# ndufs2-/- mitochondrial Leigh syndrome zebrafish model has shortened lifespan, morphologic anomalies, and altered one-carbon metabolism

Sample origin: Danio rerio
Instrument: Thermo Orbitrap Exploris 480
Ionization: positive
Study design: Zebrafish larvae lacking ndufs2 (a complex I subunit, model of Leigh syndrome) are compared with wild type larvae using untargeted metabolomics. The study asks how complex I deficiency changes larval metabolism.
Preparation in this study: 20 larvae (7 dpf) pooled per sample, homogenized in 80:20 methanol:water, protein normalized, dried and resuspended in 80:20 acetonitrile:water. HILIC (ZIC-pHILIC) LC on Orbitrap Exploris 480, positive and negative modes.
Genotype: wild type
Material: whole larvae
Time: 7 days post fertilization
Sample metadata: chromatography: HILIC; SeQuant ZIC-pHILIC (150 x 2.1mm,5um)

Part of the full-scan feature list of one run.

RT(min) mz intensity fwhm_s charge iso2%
12.54 403.997 3.1e5 16 - -
12.54 419.971 1.2e5 26 - -
12.54 214.253 8.2e4 124 - -
12.54 731.075 8.0e4 10 - -
12.56 268.133 4.5e5 16 - -
12.56 367.095 2.2e5 40 - -
12.56 171.132 1.6e5 313 - -
12.56 270.149 9.7e4 22 - -
12.56 425.980 9.4e4 16 - -
12.56 888.151 7.9e4 17 - -
12.59 388.024 2.7e5 17 - -
12.61 492.142 7.3e4 14 - -
12.64 198.161 8.8e4 282 - -
12.66 84.081 7.4e5 16 1 -
12.66 129.102 1.8e5 19 - -
12.66 650.397 1.6e5 173 - -
12.66 358.201 1.3e5 10 - -
12.66 148.110 1.1e5 11 - -
12.66 671.410 8.5e4 6 - -
12.66 283.176 7.5e4 124 - -
12.68 191.077 3.9e5 17 - -
12.68 83.061 1.3e5 292 - -
12.68 562.344 1.1e5 168 - -
12.68 962.330 9.4e4 22 - -
12.68 385.029 8.9e4 19 - -
12.68 327.081 7.3e4 19 - -
12.71 169.095 9.0e4 14 - -
12.73 122.080 1.8e5 6 - -
12.73 1134.786 1.6e5 24 - -
12.73 207.051 1.3e5 17 - -
12.78 120.102 5.0e5 177 - -
12.78 300.690 1.2e5 19 - -
12.80 170.129 1.5e6 35 - -
12.80 111.092 1.2e5 296 - -
12.80 199.192 7.5e4 82 - -
12.83 187.108 1.3e5 32 - -
12.83 102.092 1.1e5 178 - -
12.85 175.119 1.5e6 6 - -
12.87 961.745 7.8e4 42 - -
12.92 180.904 9.3e4 108 - -
